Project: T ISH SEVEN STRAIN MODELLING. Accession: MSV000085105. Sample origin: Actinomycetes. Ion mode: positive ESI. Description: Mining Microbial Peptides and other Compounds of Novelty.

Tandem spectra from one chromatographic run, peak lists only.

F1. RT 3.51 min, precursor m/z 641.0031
# peak_mz, INTENSITY
602.0243, 1000
603.0218, 275
641.0059, 239
582.0175, 183
310.0594, 179
339.0626, 163
205.1068, 154
479.1867, 147
383.1472, 145
619.9808, 138

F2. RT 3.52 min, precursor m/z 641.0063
# peak_mz, INTENSITY
602.0370, 1000
603.0272, 350
181.0256, 226
456.1955, 188
267.9176, 180
504.8773, 180
622.0263, 177
110.0964, 175
284.9906, 170
289.0503, 157

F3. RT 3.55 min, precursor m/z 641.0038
# peak_mz, INTENSITY
602.0165, 1000
511.5199, 353
481.0523, 336
479.0324, 323
332.2303, 289
395.1942, 264
267.1152, 255
347.0759, 251
357.0196, 251
456.0931, 247

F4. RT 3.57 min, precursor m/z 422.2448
# peak_mz, INTENSITY
288.1366, 1000
100.0754, 193
110.0951, 176
144.0825, 158
290.1522, 157
105.0359, 145
289.1417, 136
402.2087, 105
258.1067, 104
171.1512, 103

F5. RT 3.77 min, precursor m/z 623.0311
# peak_mz, INTENSITY
540.0059, 1000
623.0315, 822
477.9890, 427
558.0168, 324
393.9710, 258
475.9944, 252
455.9870, 198
413.9768, 144
415.9724, 137
541.0076, 120

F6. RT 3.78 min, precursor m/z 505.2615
# peak_mz, INTENSITY
505.2606, 1000
144.0811, 102
249.1290, 71
281.0925, 70
112.0243, 61
175.0809, 57
146.0603, 52
241.0706, 48
229.0460, 48
357.8291, 47

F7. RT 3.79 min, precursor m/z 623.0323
# peak_mz, INTENSITY
540.0057, 1000
623.0311, 777
477.9888, 377
558.0156, 354
475.9928, 267
393.9683, 243
455.9880, 177
415.9722, 167
413.9784, 126
331.9536, 125

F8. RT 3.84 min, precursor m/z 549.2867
# peak_mz, INTENSITY
549.2866, 1000
306.1821, 104
493.9779, 88
164.0997, 86
186.0777, 81
151.0765, 78
163.0794, 78
399.1289, 78
127.0887, 77
193.0017, 77

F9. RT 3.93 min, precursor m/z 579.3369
# peak_mz, INTENSITY
579.3399, 1000
577.3121, 103
137.0686, 73
300.0400, 73
260.1310, 67
323.1197, 66
168.0610, 63
419.1084, 63
229.0780, 61
227.1550, 60

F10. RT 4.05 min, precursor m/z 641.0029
# peak_mz, INTENSITY
602.0180, 1000
639.3427, 425
408.1059, 330
582.0247, 265
603.0370, 241
275.1451, 238
469.2126, 228
251.1036, 211
478.1032, 208
531.1787, 194

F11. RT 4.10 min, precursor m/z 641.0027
# peak_mz, INTENSITY
602.0233, 1000
393.9751, 334
603.0070, 242
505.0523, 215
360.1927, 204
246.1070, 196
242.0025, 188
240.1208, 182
292.1249, 163
574.9751, 163

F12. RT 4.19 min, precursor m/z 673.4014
# peak_mz, INTENSITY
215.1292, 1000
259.1541, 222
347.2109, 211
197.1126, 204
303.1769, 146
144.0800, 124
241.1504, 111
189.1212, 95
471.1916, 92
198.9383, 86

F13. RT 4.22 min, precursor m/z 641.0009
# peak_mz, INTENSITY
602.0200, 1000
271.1566, 665
603.0234, 461
245.9729, 357
531.0560, 357
266.0823, 352
139.0477, 346
242.0332, 324
441.2201, 319
375.1133, 313

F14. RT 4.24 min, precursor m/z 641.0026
# peak_mz, INTENSITY
602.0255, 1000
144.0850, 249
479.9909, 216
582.0109, 201
343.9022, 192
174.0779, 188
578.2184, 182
603.0068, 182
439.2298, 179
478.0777, 179

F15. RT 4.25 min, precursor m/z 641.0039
# peak_mz, INTENSITY
602.0298, 1000
221.0202, 679
390.8966, 503
458.9687, 478
173.0625, 472
133.0948, 428
372.2494, 421
432.9146, 403
581.0826, 390
386.0204, 384

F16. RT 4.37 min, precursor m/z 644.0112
# peak_mz, INTENSITY
229.1439, 1000
273.1704, 144
644.0051, 132
317.1955, 126
230.1466, 98
602.0176, 77
211.1343, 68
133.0867, 57
318.2091, 47
299.1851, 45

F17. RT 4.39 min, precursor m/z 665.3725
# peak_mz, INTENSITY
665.3692, 1000
622.0218, 182
230.1447, 54
663.3423, 54
298.1135, 51
144.0474, 50
559.0231, 44
490.2281, 42
410.2047, 39
632.2038, 39

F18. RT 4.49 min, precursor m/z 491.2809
# peak_mz, INTENSITY
491.2805, 1000
375.1965, 118
312.2945, 91
294.2750, 65
170.0617, 60
370.9454, 55
319.1444, 53
179.1044, 51
366.1541, 51
135.0737, 50

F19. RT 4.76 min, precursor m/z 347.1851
# peak_mz, INTENSITY
144.0815, 1000
145.0836, 198
117.0671, 134
168.8638, 91
226.2270, 91
213.0622, 81
159.0940, 80
219.0426, 77
259.1250, 75
193.0456, 70

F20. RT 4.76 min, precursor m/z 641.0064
# peak_mz, INTENSITY
602.0240, 1000
641.0008, 614
387.9786, 433
240.1014, 421
402.8765, 404
279.2529, 386
439.0999, 380
401.1884, 374
439.8317, 368
277.1388, 351

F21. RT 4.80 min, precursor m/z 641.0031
# peak_mz, INTENSITY
602.0259, 1000
245.0733, 580
398.0821, 531
117.9974, 463
237.0333, 451
593.8287, 420
396.9849, 414
535.1340, 414
504.2877, 395
198.8684, 376

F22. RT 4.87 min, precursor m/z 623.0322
# peak_mz, INTENSITY
540.0066, 1000
623.0324, 777
477.9892, 377
558.0181, 314
393.9698, 248
475.9960, 233
455.9871, 221
413.9788, 164
415.9719, 145
331.9532, 126

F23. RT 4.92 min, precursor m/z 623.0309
# peak_mz, INTENSITY
540.0059, 1000
623.0326, 832
477.9901, 420
558.0170, 342
475.9940, 234
393.9700, 233
455.9864, 180
415.9708, 156
413.9774, 136
541.0077, 123

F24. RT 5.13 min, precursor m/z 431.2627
# peak_mz, INTENSITY
431.2634, 1000
137.0453, 811
415.2836, 126
123.1175, 100
243.1039, 100
323.2695, 99
138.0498, 96
214.0076, 96
221.1245, 91
136.0627, 86

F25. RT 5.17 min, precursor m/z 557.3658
# peak_mz, INTENSITY
557.3671, 1000
171.1379, 446
172.1446, 25
142.9365, 21
243.1223, 21
215.1731, 19
555.3394, 17
206.9905, 15
278.1400, 14
354.8391, 14

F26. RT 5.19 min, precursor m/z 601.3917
# peak_mz, INTENSITY
601.3920, 1000
171.1375, 181
323.2585, 29
172.1427, 18
109.1027, 10
287.0024, 9
135.0416, 8
204.0793, 8
599.3749, 8
123.0790, 8

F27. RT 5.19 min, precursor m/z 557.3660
# peak_mz, INTENSITY
557.3665, 1000
171.1385, 132
323.2608, 39
243.1283, 28
138.0525, 21
266.9809, 21
289.1660, 20
188.1724, 19
325.2729, 19
188.0896, 19

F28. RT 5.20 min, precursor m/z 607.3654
# peak_mz, INTENSITY
607.3689, 1000
323.2581, 454
324.2614, 124
279.2313, 42
605.4164, 34
473.8227, 24
147.1196, 24
199.1060, 23
226.1174, 21
427.2863, 21

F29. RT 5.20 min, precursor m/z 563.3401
# peak_mz, INTENSITY
323.2567, 1000
563.3467, 734
324.2628, 99
231.1438, 96
560.3780, 92
181.1240, 87
237.1792, 87
344.0790, 83
287.1452, 78
522.0574, 76

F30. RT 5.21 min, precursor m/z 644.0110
# peak_mz, INTENSITY
323.2573, 1000
171.1370, 534
324.2612, 411
644.0172, 272
602.0262, 172
244.1264, 111
187.1409, 103
331.1698, 88
642.4031, 87
641.3877, 80

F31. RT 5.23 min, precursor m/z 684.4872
# peak_mz, INTENSITY
323.2566, 1000
324.2627, 197
305.2462, 115
279.2324, 98
133.0859, 38
177.1651, 35
164.9180, 32
244.1293, 28
261.2282, 26
110.1030, 26

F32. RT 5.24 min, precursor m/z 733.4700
# peak_mz, INTENSITY
733.4702, 1000
323.2599, 116
171.1369, 42
731.4680, 19
325.2662, 16
324.2628, 12
113.0665, 10
142.9356, 10
113.0987, 10
197.1297, 9

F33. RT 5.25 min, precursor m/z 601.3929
# peak_mz, INTENSITY
601.3897, 1000
599.3734, 252
323.2550, 230
269.1447, 51
327.1369, 48
146.0589, 47
261.0288, 42
249.1158, 39
144.0878, 39
506.8448, 38

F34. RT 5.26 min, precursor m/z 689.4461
# peak_mz, INTENSITY
689.4446, 1000
323.2563, 142
687.4258, 27
324.2594, 12
622.0287, 10
95.0876, 9
325.2595, 7
553.3862, 7
133.0857, 7
135.0884, 7

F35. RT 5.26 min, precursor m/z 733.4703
# peak_mz, INTENSITY
733.4688, 1000
323.2589, 134
324.2628, 33
731.4621, 20
325.2636, 14
279.2317, 10
133.0902, 9
731.4008, 7
113.1061, 6
622.0190, 6

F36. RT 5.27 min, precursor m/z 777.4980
# peak_mz, INTENSITY
777.4971, 1000
323.2605, 107
324.2599, 37
775.4839, 24
244.1233, 13
245.1301, 13
325.2604, 12
332.2603, 11
221.1386, 10
95.0810, 9

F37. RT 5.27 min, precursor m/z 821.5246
# peak_mz, INTENSITY
821.5247, 1000
323.2578, 202
324.2628, 80
378.1483, 20
233.1254, 17
245.2184, 17
134.0913, 17
529.9938, 17
249.0004, 16
154.0757, 15

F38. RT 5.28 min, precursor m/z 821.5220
# peak_mz, INTENSITY
821.5221, 1000
323.2630, 139
819.4737, 50
324.2687, 34
275.1636, 27
219.0169, 23
325.2574, 22
185.1283, 21
581.2104, 20
177.0107, 20

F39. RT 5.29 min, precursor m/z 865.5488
# peak_mz, INTENSITY
865.5508, 1000
323.2563, 123
324.2620, 53
241.1097, 39
248.1036, 34
315.9885, 33
396.9348, 31
291.1384, 31
214.0883, 30
136.0730, 29

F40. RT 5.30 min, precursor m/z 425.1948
# peak_mz, INTENSITY
142.9383, 1000
137.0448, 700
347.2055, 142
154.0288, 102
155.0869, 100
261.1007, 93
379.0398, 93
245.9349, 90
144.0618, 88
288.2776, 87

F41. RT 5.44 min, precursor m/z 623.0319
# peak_mz, INTENSITY
540.0061, 1000
623.0317, 812
477.9894, 394
558.0162, 351
393.9720, 277
475.9939, 234
455.9889, 228
413.9762, 153
415.9725, 150
331.9547, 112

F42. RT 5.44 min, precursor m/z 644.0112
# peak_mz, INTENSITY
644.0116, 1000
323.2576, 299
525.3750, 293
301.0712, 229
353.1651, 197
602.0287, 197
400.0838, 184
281.1347, 173
526.3813, 173
309.2957, 168

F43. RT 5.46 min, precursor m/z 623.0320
# peak_mz, INTENSITY
540.0059, 1000
623.0323, 847
477.9884, 385
558.0150, 337
393.9690, 271
475.9934, 247
455.9876, 237
413.9768, 170
415.9733, 150
331.9523, 123

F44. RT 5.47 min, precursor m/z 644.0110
# peak_mz, INTENSITY
644.0097, 1000
525.3851, 867
323.2574, 717
602.0359, 494
367.2092, 489
640.9926, 450
349.9337, 422
339.2060, 411
642.3809, 400
225.0630, 389

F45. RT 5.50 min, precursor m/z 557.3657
# peak_mz, INTENSITY
557.3613, 1000
185.1514, 219
555.3466, 128
309.2782, 83
378.9550, 70
300.0713, 63
447.2143, 63
467.0379, 63
323.2640, 61
187.1045, 60

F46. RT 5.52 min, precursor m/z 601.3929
# peak_mz, INTENSITY
601.3909, 1000
599.3635, 256
185.1538, 162
481.3448, 113
558.0265, 93
124.0965, 82
255.1298, 77
309.2745, 76
226.1154, 75
134.9663, 73

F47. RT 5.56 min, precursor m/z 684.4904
# peak_mz, INTENSITY
323.2587, 1000
324.2611, 277
133.0871, 120
516.2496, 69
682.4264, 68
167.1516, 67
331.0436, 67
202.0896, 66
113.0964, 65
311.9665, 65

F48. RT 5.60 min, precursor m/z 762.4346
# peak_mz, INTENSITY
226.1151, 1000
520.2770, 829
534.2880, 674
309.1820, 608
295.1660, 545
115.0871, 490
136.0759, 375
389.1863, 296
247.1078, 232
607.3053, 219

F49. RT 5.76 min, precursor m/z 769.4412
# peak_mz, INTENSITY
534.2918, 1000
226.1188, 974
309.1808, 709
146.1161, 463
535.2954, 439
136.0743, 316
607.3091, 305
398.2912, 234
389.1830, 230
115.0861, 226

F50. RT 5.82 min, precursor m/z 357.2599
# peak_mz, INTENSITY
357.2637, 1000
296.2944, 338
355.3409, 127
297.2960, 121
144.0781, 115
219.0475, 92
273.0873, 91
123.1182, 88
338.3221, 88
191.0780, 83

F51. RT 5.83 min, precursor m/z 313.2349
# peak_mz, INTENSITY
187.1118, 1000
313.2350, 803
213.1283, 216
171.0790, 135
199.1104, 103
188.1144, 74
157.0649, 68
227.1450, 64
117.0708, 61
145.0618, 56

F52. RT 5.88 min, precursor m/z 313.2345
# peak_mz, INTENSITY
313.2352, 1000
173.1002, 105
256.2630, 56
107.0631, 55
231.1447, 48
125.0722, 45
217.0385, 43
169.0397, 41
172.0818, 41
214.0123, 40

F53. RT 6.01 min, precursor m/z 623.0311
# peak_mz, INTENSITY
540.0048, 1000
623.0302, 894
477.9876, 423
558.0118, 355
393.9691, 301
475.9922, 255
455.9856, 204
413.9737, 194
415.9716, 189
331.9529, 134

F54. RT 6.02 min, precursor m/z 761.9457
# peak_mz, INTENSITY
534.2947, 1000
226.1183, 905
309.1808, 780
146.1191, 595
136.0757, 491
607.3132, 318
535.2940, 251
389.1863, 236
310.1872, 201
517.2703, 198

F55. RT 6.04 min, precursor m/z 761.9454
# peak_mz, INTENSITY
226.1186, 1000
534.2877, 945
309.1814, 835
136.0749, 678
146.1160, 439
115.0861, 364
607.3055, 338
535.2960, 320
389.1776, 299
198.1233, 228

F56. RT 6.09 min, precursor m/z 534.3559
# peak_mz, INTENSITY
534.3552, 1000
137.0657, 218
144.0783, 112
371.1599, 85
136.0725, 77
459.2444, 77
188.0311, 75
237.1186, 69
221.0888, 68
158.0764, 67

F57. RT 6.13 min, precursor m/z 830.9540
# peak_mz, INTENSITY
226.1174, 1000
175.1103, 359
115.0808, 209
382.2928, 170
534.2876, 163
199.1245, 154
137.0773, 141
309.1722, 136
325.1869, 135
102.0561, 131

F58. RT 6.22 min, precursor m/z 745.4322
# peak_mz, INTENSITY
226.1143, 1000
115.0860, 607
136.0739, 521
382.3020, 512
102.0504, 274
502.2671, 243
198.1242, 233
231.1029, 217
169.1330, 205
199.1248, 150

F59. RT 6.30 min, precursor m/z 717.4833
# peak_mz, INTENSITY
307.2629, 1000
715.4598, 828
308.2608, 528
137.0904, 416
133.0832, 343
210.8950, 343
227.0822, 322
239.1389, 318
323.1516, 305
178.1558, 300

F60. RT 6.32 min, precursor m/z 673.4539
# peak_mz, INTENSITY
673.4448, 1000
307.2607, 91
671.4311, 33
96.0867, 28
375.1958, 27
367.0076, 22
670.4474, 21
631.0832, 19
136.0583, 19
335.3067, 18

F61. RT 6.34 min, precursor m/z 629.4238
# peak_mz, INTENSITY
629.4263, 1000
365.2148, 25
487.3521, 25
555.2070, 24
308.2616, 23
163.1255, 22
289.2275, 22
334.9486, 21
602.3795, 21
133.9644, 20

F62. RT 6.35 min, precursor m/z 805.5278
# peak_mz, INTENSITY
805.5220, 1000
307.2614, 77
309.2726, 53
385.1854, 52
226.1164, 42
133.0842, 27
144.0828, 26
640.9558, 26
173.0984, 25
183.1167, 25

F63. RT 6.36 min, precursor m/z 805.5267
# peak_mz, INTENSITY
805.5355, 1000
307.2606, 70
102.0560, 48
95.0796, 46
115.0808, 46
208.0600, 44
207.0694, 42
142.0504, 40
469.1308, 40
335.2243, 38

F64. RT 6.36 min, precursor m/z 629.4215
# peak_mz, INTENSITY
629.4251, 1000
307.2619, 195
109.1029, 104
142.0876, 99
385.1672, 94
594.4216, 91
177.1703, 86
627.3845, 84
294.9489, 83
151.0739, 79

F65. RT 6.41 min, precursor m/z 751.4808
# peak_mz, INTENSITY
751.4763, 1000
115.0874, 167
323.2455, 102
227.1873, 100
228.2068, 100
386.1378, 96
385.1862, 81
470.1776, 80
226.1157, 78
261.2136, 77

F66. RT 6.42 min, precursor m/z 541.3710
# peak_mz, INTENSITY
541.3702, 1000
243.1092, 52
215.0857, 51
241.1193, 48
385.1692, 48
243.2344, 46
202.0655, 43
223.0771, 42
321.2036, 42
315.1069, 40

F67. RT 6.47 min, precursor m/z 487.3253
# peak_mz, INTENSITY
487.3315, 1000
119.0803, 67
233.1938, 65
132.0990, 55
252.9357, 55
155.1490, 45
143.0677, 44
405.1895, 43
202.9651, 41
205.0201, 41

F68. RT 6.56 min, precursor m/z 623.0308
# peak_mz, INTENSITY
540.0096, 1000
623.0354, 830
558.0218, 363
477.9890, 346
393.9749, 223
475.9978, 218
455.9880, 203
413.9766, 187
415.9748, 136
351.9633, 125

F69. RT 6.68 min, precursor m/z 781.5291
# peak_mz, INTENSITY
781.5247, 1000
303.2297, 340
304.2322, 130
187.1453, 78
323.2509, 66
177.1140, 61
305.2399, 61
188.1555, 55
171.1128, 55
347.2026, 43

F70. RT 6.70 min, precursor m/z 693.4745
# peak_mz, INTENSITY
693.4818, 1000
303.2346, 131
304.2338, 42
161.1320, 29
305.2413, 23
177.1124, 20
323.2614, 14
673.4682, 13
415.2401, 12
276.2025, 12

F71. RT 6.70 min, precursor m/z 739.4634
# peak_mz, INTENSITY
739.4590, 1000
737.5042, 657
325.2740, 102
169.1248, 72
431.2400, 53
290.0418, 52
156.0954, 44
133.0840, 44
304.2192, 43
365.2025, 43

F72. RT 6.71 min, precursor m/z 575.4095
# peak_mz, INTENSITY
575.4148, 1000
541.3537, 74
141.1328, 69
135.1233, 65
201.1293, 57
172.0765, 55
422.2129, 50
312.9443, 49
322.1084, 46
269.2236, 45

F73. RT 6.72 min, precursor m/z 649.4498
# peak_mz, INTENSITY
303.2354, 1000
304.2368, 340
161.1358, 259
105.0673, 165
133.0851, 133
161.1144, 122
159.1159, 113
199.1518, 87
162.1397, 85
200.1704, 85

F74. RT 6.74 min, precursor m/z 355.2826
# peak_mz, INTENSITY
355.2868, 1000
113.0645, 113
353.3548, 100
133.0988, 94
149.0686, 91
169.1466, 85
135.0848, 82
149.1294, 82
131.0903, 67
148.0940, 67

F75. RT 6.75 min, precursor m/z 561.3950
# peak_mz, INTENSITY
561.4015, 1000
303.2374, 23
304.2388, 12
323.2579, 7
161.1366, 7
367.1935, 7
368.1913, 7
227.2146, 7
148.1107, 6
159.1190, 6

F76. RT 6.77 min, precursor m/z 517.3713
# peak_mz, INTENSITY
517.3676, 1000
515.2538, 19
304.2206, 19
305.2443, 18
137.0167, 16
226.0825, 15
287.0205, 15
515.3472, 15
125.0225, 14
214.1108, 14

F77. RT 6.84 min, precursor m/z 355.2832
# peak_mz, INTENSITY
355.2819, 1000
353.3493, 100
95.0686, 92
291.1777, 83
338.3376, 82
106.0902, 69
131.0804, 66
113.0777, 63
296.3250, 62
146.1026, 50

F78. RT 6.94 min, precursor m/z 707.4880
# peak_mz, INTENSITY
109.0993, 1000
426.2592, 631
223.1247, 587
705.5525, 587
201.0349, 544
373.2093, 500
473.2947, 500
160.9480, 493
184.1327, 486
473.2506, 471

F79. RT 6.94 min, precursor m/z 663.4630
# peak_mz, INTENSITY
663.4633, 1000
622.0309, 107
345.2386, 34
99.0413, 31
251.1617, 25
305.2397, 21
184.8764, 21
107.0828, 21
540.0057, 21
183.1339, 18

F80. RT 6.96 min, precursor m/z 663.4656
# peak_mz, INTENSITY
663.4652, 1000
622.0336, 400
231.1114, 90
660.4313, 77
109.0277, 76
137.0578, 76
175.1490, 72
243.0599, 72
267.1744, 72
353.3182, 69

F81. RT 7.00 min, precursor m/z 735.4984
# peak_mz, INTENSITY
321.2240, 1000
233.2128, 642
323.2820, 602
255.2352, 593
326.2118, 577
197.2166, 561
256.2065, 561
180.1415, 545
196.1063, 545
523.3284, 545

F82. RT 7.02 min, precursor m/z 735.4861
# peak_mz, INTENSITY
227.0419, 1000
165.1332, 989
255.2392, 942
159.1065, 862
731.5078, 851
127.0643, 839
447.2572, 827
175.1198, 816
199.1717, 816
107.0824, 782

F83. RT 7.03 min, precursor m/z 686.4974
# peak_mz, INTENSITY
255.2264, 1000
256.2322, 239
133.0854, 90
326.2627, 41
109.0641, 40
240.9330, 35
359.1568, 35
260.0824, 33
280.9920, 33
294.1661, 32

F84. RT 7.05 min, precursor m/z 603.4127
# peak_mz, INTENSITY
603.4123, 1000
107.0841, 36
321.2391, 27
256.2301, 24
321.2074, 23
467.3469, 19
191.0228, 18
319.2073, 17
135.0776, 16
199.0943, 16

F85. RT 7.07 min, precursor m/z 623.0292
# peak_mz, INTENSITY
540.0079, 1000
623.0339, 802
477.9908, 407
558.0193, 338
475.9934, 271
393.9693, 262
455.9895, 198
415.9730, 171
413.9798, 170
331.9532, 135

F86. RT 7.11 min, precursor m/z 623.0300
# peak_mz, INTENSITY
540.0075, 1000
623.0345, 765
477.9905, 393
558.0185, 344
393.9748, 278
475.9950, 261
455.9903, 186
413.9752, 186
415.9771, 181
331.9540, 159

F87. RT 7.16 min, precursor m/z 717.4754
# peak_mz, INTENSITY
717.4839, 1000
281.2462, 53
282.2485, 38
305.2443, 29
283.2626, 23
603.5367, 23
370.2899, 22
188.0296, 21
249.1469, 21
372.2522, 20

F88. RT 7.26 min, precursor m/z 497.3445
# peak_mz, INTENSITY
497.3438, 1000
338.2887, 116
149.0303, 76
212.0693, 71
194.1170, 68
339.0932, 65
221.1652, 58
164.9292, 57
228.1112, 56
495.3328, 56

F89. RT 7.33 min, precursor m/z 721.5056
# peak_mz, INTENSITY
721.5067, 1000
411.3643, 148
412.3612, 48
307.2627, 45
227.1331, 39
133.0298, 32
580.4048, 30
719.4435, 29
429.3768, 28
158.0420, 28

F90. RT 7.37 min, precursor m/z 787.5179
# peak_mz, INTENSITY
787.5183, 1000
307.2625, 44
308.2638, 37
137.1323, 23
109.1005, 19
290.2665, 18
175.0245, 17
193.9894, 17
277.1669, 15
419.2813, 15

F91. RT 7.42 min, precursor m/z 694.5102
# peak_mz, INTENSITY
307.2626, 1000
691.4913, 207
308.2667, 196
692.4984, 101
133.0867, 71
95.0858, 60
289.2533, 41
123.1158, 36
309.2658, 33
508.3791, 29

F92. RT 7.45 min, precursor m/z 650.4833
# peak_mz, INTENSITY
307.2640, 1000
308.2647, 179
647.4644, 166
648.4843, 128
134.1022, 89
293.2145, 50
109.1029, 47
333.2785, 47
125.0958, 40
142.9362, 40

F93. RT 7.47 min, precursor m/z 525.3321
# peak_mz, INTENSITY
523.3655, 1000
283.2612, 747
525.3306, 289
284.2684, 257
201.1228, 52
149.0506, 52
372.8047, 49
439.9251, 49
483.3333, 45
315.1589, 45

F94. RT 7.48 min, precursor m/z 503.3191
# peak_mz, INTENSITY
283.2631, 1000
503.3169, 212
307.2614, 109
284.2660, 106
501.3675, 62
95.0864, 52
377.2259, 41
144.0431, 38
239.0905, 31
285.2854, 31

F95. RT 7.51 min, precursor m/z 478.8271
# peak_mz, INTENSITY
283.2640, 1000
284.2685, 167
397.3347, 134
133.0842, 67
177.1107, 67
300.0914, 58
241.2479, 52
251.0809, 51
207.1003, 50
123.0805, 47

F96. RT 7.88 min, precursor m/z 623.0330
# peak_mz, INTENSITY
540.0057, 1000
623.0332, 837
477.9903, 376
558.0168, 368
393.9703, 256
475.9953, 230
455.9870, 219
415.9740, 175
413.9796, 148
541.0097, 132

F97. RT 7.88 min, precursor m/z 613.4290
# peak_mz, INTENSITY
613.4276, 1000
283.2619, 90
257.1444, 41
284.2708, 41
209.1557, 35
177.1154, 33
407.3301, 28
221.1577, 27
306.2482, 27
286.0250, 26

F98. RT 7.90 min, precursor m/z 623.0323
# peak_mz, INTENSITY
540.0065, 1000
623.0328, 996
477.9908, 429
558.0168, 375
455.9878, 277
393.9707, 256
475.9943, 241
415.9731, 151
413.9785, 129
541.0080, 110

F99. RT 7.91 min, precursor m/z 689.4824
# peak_mz, INTENSITY
689.4803, 1000
571.4028, 65
297.2770, 38
203.1800, 37
114.0932, 32
299.1842, 28
244.1315, 28
283.2541, 26
208.0966, 25
310.2795, 23

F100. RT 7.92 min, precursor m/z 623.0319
# peak_mz, INTENSITY
540.0068, 1000
623.0314, 857
477.9889, 416
558.0153, 373
393.9721, 258
475.9945, 232
455.9900, 226
413.9769, 153
415.9739, 141
541.0096, 127

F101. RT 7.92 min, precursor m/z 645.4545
# peak_mz, INTENSITY
645.4561, 1000
298.2872, 23
375.1966, 16
299.2926, 14
155.0232, 14
297.2661, 13
287.1444, 11
643.4559, 10
399.2233, 10
642.9147, 10

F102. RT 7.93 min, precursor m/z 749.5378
# peak_mz, INTENSITY
749.5327, 1000
309.2805, 139
747.5143, 111
745.5177, 61
162.0470, 40
183.0661, 35
176.0695, 33
436.3977, 33
184.0669, 31
217.1985, 31

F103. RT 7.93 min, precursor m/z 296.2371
# peak_mz, INTENSITY
296.2373, 1000
210.1281, 497
211.1317, 227
134.0961, 195
148.1107, 189
162.1262, 140
224.1449, 98
225.1465, 72
239.1689, 54
120.0870, 49

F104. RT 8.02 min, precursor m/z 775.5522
# peak_mz, INTENSITY
775.5569, 1000
773.5004, 186
772.5276, 69
184.0687, 64
173.0434, 46
771.5106, 43
355.0589, 36
240.8646, 35
344.2187, 34
351.2825, 34

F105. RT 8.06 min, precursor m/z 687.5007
# peak_mz, INTENSITY
687.5023, 1000
685.4469, 218
309.2814, 17
177.1147, 13
133.0888, 12
684.4612, 12
121.1029, 11
225.1031, 10
283.2690, 9
243.1326, 9

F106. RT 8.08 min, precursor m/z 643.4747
# peak_mz, INTENSITY
643.4753, 1000
641.4207, 155
135.1132, 10
640.4247, 9
133.0843, 8
264.2740, 8
173.0052, 7
640.4634, 7
311.2919, 7
503.3289, 7

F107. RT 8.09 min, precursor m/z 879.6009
# peak_mz, INTENSITY
879.6010, 1000
311.2930, 77
312.2935, 47
313.3044, 32
309.2757, 18
227.1253, 13
184.8937, 12
397.3210, 11
877.5764, 9
283.2539, 9

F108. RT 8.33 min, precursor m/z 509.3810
# peak_mz, INTENSITY
509.3809, 1000
507.3174, 47
184.8892, 35
208.1214, 33
282.2763, 32
469.4303, 31
383.2702, 30
121.0849, 26
507.3725, 26
318.8010, 25

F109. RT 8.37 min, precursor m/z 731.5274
# peak_mz, INTENSITY
731.5273, 1000
312.2992, 18
311.2944, 13
184.0761, 11
278.2512, 11
727.5265, 10
600.4136, 10
164.0914, 10
178.1245, 9
198.1250, 9

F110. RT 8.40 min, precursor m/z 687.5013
# peak_mz, INTENSITY
687.5029, 1000
413.2706, 21
311.2873, 20
312.3000, 19
295.1684, 11
180.1022, 9
239.1317, 9
301.1239, 9
498.2025, 8
310.2661, 8

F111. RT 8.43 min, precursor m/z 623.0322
# peak_mz, INTENSITY
623.0333, 1000
540.0066, 931
477.9911, 389
558.0180, 298
475.9954, 256
393.9688, 235
455.9870, 192
415.9709, 141
413.9766, 125
541.0108, 115

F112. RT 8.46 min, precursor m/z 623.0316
# peak_mz, INTENSITY
540.0054, 1000
623.0320, 933
477.9889, 435
558.0151, 336
393.9693, 288
475.9931, 226
455.9879, 166
331.9519, 159
413.9750, 155
415.9731, 134

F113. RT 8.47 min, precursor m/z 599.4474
# peak_mz, INTENSITY
599.4476, 1000
597.4296, 47
315.1696, 27
282.2747, 17
99.0043, 14
147.0399, 14
228.1997, 12
135.1236, 12
183.0553, 12
199.1054, 12

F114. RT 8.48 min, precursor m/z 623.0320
# peak_mz, INTENSITY
540.0052, 1000
623.0298, 709
477.9890, 451
558.0156, 385
475.9908, 263
393.9698, 229
455.9859, 194
415.9733, 190
331.9526, 137
413.9762, 136

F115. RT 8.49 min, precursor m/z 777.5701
# peak_mz, INTENSITY
777.5693, 1000
775.5514, 603
311.2933, 117
309.2758, 105
355.0713, 83
184.8846, 76
227.1092, 66
257.1609, 66
301.0698, 65
479.3194, 64

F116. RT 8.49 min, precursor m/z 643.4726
# peak_mz, INTENSITY
643.4743, 1000
641.4625, 186
641.3549, 23
139.1096, 20
122.0589, 19
439.4160, 18
312.2924, 17
191.0744, 17
331.8927, 17
288.2292, 17

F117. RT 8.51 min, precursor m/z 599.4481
# peak_mz, INTENSITY
599.4454, 1000
597.4323, 336
315.1366, 31
129.0144, 27
255.1674, 25
182.0874, 24
341.3156, 23
185.1168, 22
383.1395, 20
334.1712, 20

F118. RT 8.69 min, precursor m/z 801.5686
# peak_mz, INTENSITY
801.5678, 1000
799.5526, 129
667.4379, 45
309.2784, 40
323.2668, 40
366.3430, 39
330.2713, 38
365.3398, 37
266.1289, 34
283.2629, 34
